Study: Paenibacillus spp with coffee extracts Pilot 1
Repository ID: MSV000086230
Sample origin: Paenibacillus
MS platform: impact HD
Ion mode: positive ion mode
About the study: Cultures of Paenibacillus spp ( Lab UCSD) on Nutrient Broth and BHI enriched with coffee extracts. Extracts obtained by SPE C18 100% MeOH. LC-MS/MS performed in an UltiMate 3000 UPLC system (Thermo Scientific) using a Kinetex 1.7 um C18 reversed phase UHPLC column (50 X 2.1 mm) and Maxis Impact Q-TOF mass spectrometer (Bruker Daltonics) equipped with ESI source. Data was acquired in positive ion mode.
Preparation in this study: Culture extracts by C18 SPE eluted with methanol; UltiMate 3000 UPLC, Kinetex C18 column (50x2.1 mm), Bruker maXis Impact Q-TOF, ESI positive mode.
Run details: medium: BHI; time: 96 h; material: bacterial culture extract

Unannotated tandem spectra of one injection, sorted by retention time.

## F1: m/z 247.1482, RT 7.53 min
strong (>30%): 124.0531
medium (5-30%): 83.0196 125.0569 148.0557 165.0865 184.8619 189.0891
weak (<5%): 149.0580

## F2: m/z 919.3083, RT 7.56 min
strong (>30%): 919.3079
medium (5-30%): 899.6259 899.9659 900.2939 900.6333
weak (<5%): 104.9547 172.9550 175.1060 186.0999 186.9709 228.9672 254.9671 273.1737 438.2795 438.7941 467.3019 496.3275 496.8224 525.3481 554.3749 554.8719 612.4114 641.9415 670.9522 860.9339 870.5925 878.0973 878.3457 878.5989 880.2842 881.6130 881.8535 899.2991 900.9722 915.3156 915.9734

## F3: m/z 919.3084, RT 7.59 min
strong (>30%): 919.3067
medium (5-30%): 899.6246 899.9599 900.2967 900.6201 915.6339
weak (<5%): 104.9555 172.9531 186.9688 215.1234 228.9626 254.9646 313.1870 342.7222 438.2753 466.2974 467.3059 496.3275 525.3452 554.3652 554.8860 583.3906 612.9048 641.9431 670.9529 816.0513 861.2710 880.2617 880.6219 880.9629 900.9583 915.3068 915.9926 916.3503 916.6089 917.6378

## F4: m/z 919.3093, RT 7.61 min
strong (>30%): 919.3093
medium (5-30%): 899.6233 899.9651 900.2961 900.6276
weak (<5%): 175.1077 186.9703 244.1505 254.9665 389.2386 409.2610 438.2820 438.7784 467.3014 467.8132 496.3279 525.3488 554.8637 641.4348 670.9607 757.5295 795.5497 855.2320 874.5836 877.8301 878.0905 878.3583 880.6091 881.6012 900.1128 900.9708 915.3023 915.6613 915.8372 915.9708 916.0909

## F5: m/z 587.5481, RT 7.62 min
strong (>30%): 587.5482
medium (5-30%): 519.2584
weak (<5%): 104.9552 107.9286 172.9535 175.0095 184.8654 186.9703 226.8568 240.9445 266.8732 284.7997 520.2608 521.2653 585.4778 585.5387

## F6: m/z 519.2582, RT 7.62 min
strong (>30%): 519.2577
medium (5-30%): 104.9548 186.9690
weak (<5%): 123.0809 172.9534 175.0055 176.9913 184.8652 203.0884 268.9779 437.1895 444.3785 517.3635 517.4689

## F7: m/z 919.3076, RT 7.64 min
strong (>30%): 919.3094
medium (5-30%): 254.9642 899.6274 899.9598 900.2968 900.6317
weak (<5%): 172.9566 184.8620 228.9625 268.9795 389.2429 409.2608 409.7626 438.2823 438.7910 447.2852 466.2930 496.3260 525.3433 554.3633 583.3869 583.8872 641.4293 641.9381 699.9999 728.9947 870.5919 877.8466 878.0998 878.3411 881.5972 898.9541 900.9589 915.3164 915.8411 916.3520

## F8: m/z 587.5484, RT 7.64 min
strong (>30%): 587.5471
medium (5-30%): 519.2577
weak (<5%): 104.9553 107.9312 172.9532 176.0392 176.9851 184.8626 185.8650 186.9684 254.9610 284.7932 437.1989 520.2590 521.2729 585.4708 585.5331

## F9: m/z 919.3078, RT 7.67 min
strong (>30%): 919.3094
medium (5-30%): 254.9649 899.6281 899.9615 900.2989 900.6362
weak (<5%): 117.0567 172.9541 186.9695 268.9805 313.1889 438.7821 467.3010 467.8087 496.3264 496.8226 525.3460 554.8640 583.3870 612.4174 612.9142 641.4323 670.9601 679.4705 699.4847 728.4976 861.9277 874.5912 877.8441 880.2695 883.5851 899.2769 900.9706 915.1818 915.2990 915.6416

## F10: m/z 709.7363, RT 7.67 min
strong (>30%): 709.7355
medium (5-30%): 268.9804 495.2635 551.3228 607.3903 663.4536 664.4520 691.9639 692.2222 694.9697 695.2230 695.4808 695.7240 706.2317 706.4848 706.7278
weak (<5%): 104.9563 186.9682 196.9713 228.9644 266.8764 409.2547 415.9317 525.8433 552.3386 608.4010 612.4063 641.4345 666.2041 679.4603 691.4684 691.7221 695.9838 705.9836 707.0003 707.4719

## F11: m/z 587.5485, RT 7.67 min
strong (>30%): 587.5461
medium (5-30%): 104.9551 186.9703 519.2608 520.2578
weak (<5%): 90.9376 128.9200 156.9606 176.0374 184.8629 268.9729 284.7953 585.5280

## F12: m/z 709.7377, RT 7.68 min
strong (>30%): 709.7380
medium (5-30%): 186.9706 495.2648 551.3293 607.3898 663.4566 691.4637 691.7224 694.9699 695.2255 695.4775 695.7325 695.9831 706.2308 706.4814 706.7330 706.9905
weak (<5%): 88.0732 176.0403 228.9641 268.9828 438.2825 467.3019 552.3194 608.4005 609.4063 666.2083 666.3524 666.4535 691.9756 692.2265 692.4666 705.9835 707.2329 707.4741 707.6654

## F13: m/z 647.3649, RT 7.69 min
strong (>30%): 647.3655
weak (<5%): 90.9379 104.9555 132.9557 156.9608 162.0216 176.0423 184.8657 186.9690 228.9662 244.9323 254.9648 266.8725 268.9789 645.5535

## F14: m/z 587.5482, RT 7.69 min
strong (>30%): 587.5475
medium (5-30%): 104.9556 186.9679 519.2583 520.2606
weak (<5%): 90.9353 166.9801 172.9517 176.0402 176.9917 184.8651 254.9625 323.1450 366.8148 521.2641 585.5318

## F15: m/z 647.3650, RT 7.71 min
strong (>30%): 647.3652
weak (<5%): 64.9314 104.9555 172.9524 176.0401 184.8627 186.9709 214.9475 228.9668 254.9626 266.8782 587.5465 645.5054 645.5482

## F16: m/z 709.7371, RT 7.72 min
strong (>30%): 709.7367
medium (5-30%): 495.2640 551.3269 607.3923 608.3951 663.4521 664.4639 691.7252 694.9818 695.2271 695.4808 695.7310 706.2377 706.4839 706.7399
weak (<5%): 184.8636 186.9713 214.9503 228.9590 268.9833 415.9303 496.3277 554.3704 612.4032 641.4365 641.9384 647.3613 665.4678 666.2064 691.9728 695.9805 696.2286 705.9783 706.9876 707.1553 707.2410

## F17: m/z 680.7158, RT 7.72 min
strong (>30%): 680.7165
medium (5-30%): 104.9570 172.9518 186.9699 228.9623 254.9627 268.9796 495.2590 519.2590 551.3292 666.1982
weak (<5%): 148.8964 172.9986 175.0072 176.0391 196.9702 240.9479 266.8792 348.8848 351.2140 447.2945 467.3016 520.2647 525.8419 554.3622 607.3954 608.3979 643.5375 663.4673 664.4484 665.9432 666.4515 677.4679 679.0126

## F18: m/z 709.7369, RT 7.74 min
strong (>30%): 709.7379
medium (5-30%): 228.9625 495.2627 551.3279 607.3925 608.3968 663.4499 664.4568 691.4639 691.7208 691.9695 694.9749 695.2253 695.4778 695.7264 706.2296 706.4805 706.7378 706.9802
weak (<5%): 88.0707 172.9537 186.9700 254.9619 266.8738 268.9806 467.3083 552.3211 554.3651 583.3870 609.4064 612.4098 629.3737 647.3771 665.4592 695.9855 705.9819

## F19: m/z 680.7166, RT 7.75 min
strong (>30%): 680.7147
medium (5-30%): 104.9555 186.9685 254.9636 268.9813 495.2610 519.2557 583.3832 666.4475
weak (<5%): 172.9526 184.8653 235.9578 266.8711 305.8554 380.2398 409.2631 415.9264 438.2779 467.3041 467.7990 496.8281 520.2561 525.3455 545.8606 551.3361 552.3388 554.3613 597.0309 607.3903 608.4108 663.4589 664.4641 665.9569 666.2069 666.6973 670.4500

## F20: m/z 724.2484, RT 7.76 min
strong (>30%): 685.4374 686.4391
medium (5-30%): 687.4454 720.7452 720.9947 721.2472 724.2444
weak (<5%): 709.4855

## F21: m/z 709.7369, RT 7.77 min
strong (>30%): 709.7372
medium (5-30%): 228.9605 495.2616 551.3247 552.3272 607.3892 608.3947 663.4528 664.4561 691.4753 691.7192 694.9743 695.2236 695.4697 695.7277 695.9817 705.9815 706.2291 706.4852 706.7321
weak (<5%): 104.9560 176.0411 184.8640 186.9732 268.9808 415.9321 438.2845 553.3542 629.3748 666.2057 666.4547 680.7196 691.9705 692.2332 706.9939 707.4789

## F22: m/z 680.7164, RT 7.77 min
strong (>30%): 680.7157
medium (5-30%): 186.9682 228.9641 519.2615 520.2642 607.3959
weak (<5%): 64.9332 104.9573 184.8602 214.9469 235.9664 254.9659 268.9807 271.9594 496.3238 525.3513 551.3245 554.3609 597.0134 608.3966 641.4319 663.4595 665.9519 666.2014 677.4644 678.8472

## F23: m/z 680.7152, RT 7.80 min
strong (>30%): 680.7144
medium (5-30%): 104.9555 186.9698 228.9625 268.9812 519.2579 607.3928
weak (<5%): 172.9540 196.9709 214.9444 221.9497 266.8765 284.7964 342.2030 400.2513 409.2637 415.9309 493.3290 495.2589 496.3209 520.2581 525.3573 551.3246 552.3322 554.3655 608.4019 638.5044 641.4279 641.9346 663.4446 664.4595 677.4619 678.3697

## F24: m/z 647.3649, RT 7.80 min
strong (>30%): 608.4197 647.3646
medium (5-30%): 104.9555 184.8626 186.9707 254.9643 266.8723 268.9795 609.4276 645.5535
weak (<5%): 172.9506 176.0401 228.9624 252.8562 323.1506 330.9850

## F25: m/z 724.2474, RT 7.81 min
strong (>30%): 685.4369 686.4396
medium (5-30%): 687.4443 720.7459 720.9938 721.2480 724.2462
weak (<5%): 709.7375

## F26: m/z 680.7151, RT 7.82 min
strong (>30%): 680.7128
medium (5-30%): 519.2612 551.3197 607.3911
weak (<5%): 104.9556 172.9508 184.8616 186.9688 228.9643 254.9641 268.9795 278.9702 378.9647 438.2761 439.1950 450.9948 467.2949 495.2540 496.8332 520.2598 525.3440 525.8458 552.3248 583.3863 608.3908 609.4177 641.9343 663.4501 664.4575 666.1976 677.3702

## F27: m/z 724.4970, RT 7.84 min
strong (>30%): 685.4371 686.4391
medium (5-30%): 687.4409 709.7372 720.9923 724.4966
weak (<5%): 721.2473

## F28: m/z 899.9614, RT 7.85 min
strong (>30%): 899.9604
medium (5-30%): 880.6130
weak (<5%): 158.9395 172.9525 175.1007 438.2839 438.7764 496.3199 525.3461 583.3921 612.4110 612.9230 641.4360 699.4673 757.5123 795.5433 815.5508 837.8119 841.0742 852.3241 853.5841 855.8404 856.3355 856.5724 856.8274 859.8383 860.0844 880.2776 880.9464 881.2786 881.6088 896.6014 897.0858 897.3316 897.5922 897.8547

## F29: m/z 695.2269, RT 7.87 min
strong (>30%): 695.2256
medium (5-30%): 680.7172 691.7189 691.9690 692.2268
weak (<5%): 104.9569 176.0382 186.9698 214.9451 228.9638 254.9655 268.9817 357.8839 371.7334 378.9642 380.2388 389.2403 409.2588 467.3020 496.3248 496.8268 519.2686 525.3476 583.8895 609.4305 612.9119 641.4392 680.4628 680.9659 681.2170 691.4697 692.4735 692.9591

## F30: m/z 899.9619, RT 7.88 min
strong (>30%): 899.9623
medium (5-30%): 880.6129
weak (<5%): 99.0425 117.0606 172.9542 186.1004 240.9494 268.9821 351.2112 409.2601 438.2803 487.3209 496.3199 525.3485 554.3613 583.8923 612.4128 641.4353 641.9481 670.4713 685.4263 699.9767 816.5647 841.5721 856.0804 856.3307 856.8162 880.2734 880.9445 881.2809 881.5972 896.3552 896.6108 897.0856 897.3297 897.5879
